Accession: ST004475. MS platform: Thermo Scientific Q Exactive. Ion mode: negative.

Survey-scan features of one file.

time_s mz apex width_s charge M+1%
321 182.922 1.4e5 14 - -
321 253.086 7.2e4 14 - -
323 203.023 1.5e5 30 - -
324 305.023 1.3e5 41 - -
324 157.871 1.0e5 64 - -
324 159.869 8.4e4 64 - -
324 158.082 5.7e4 26 - -
324 224.023 4.2e4 25 - -
324 185.082 2.0e5 18 - -
324 115.004 1.7e5 18 - -
324 299.006 1.4e5 25 - -
324 100.004 6.2e4 88 - -
324 98.967 4.3e4 8 - -
324 195.811 2.9e4 12 - -
325 182.921 1.4e5 5 - -
325 161.046 1.1e5 27 - -
325 141.071 3.0e5 3 - -
325 83.001 5.7e4 13 - -
325 123.858 5.5e4 13 - -
325 74.024 4.9e4 16 - -
325 251.071 4.4e4 18 - -
325 76.012 3.6e4 30 - -
325 245.845 2.9e4 12 - -
326 96.970 1.8e5 24 - -
326 163.908 4.1e4 23 - -
326 119.947 3.7e4 10 - -
327 157.872 2.0e5 62 - -
327 105.955 8.4e4 14 - -
327 221.800 7.2e4 25 - -
327 338.999 3.1e4 8 - -
327 165.019 2.8e4 12 - -
327 183.898 2.8e4 11 - -
327 174.992 2.2e5 26 - -
327 263.012 7.7e4 22 - -
327 283.029 5.9e4 24 - -
327 220.996 5.6e4 29 - -
327 226.801 5.6e4 18 - -
327 123.989 4.2e4 13 - -
328 114.936 2.9e5 5 - -
328 204.971 1.3e5 11 - -
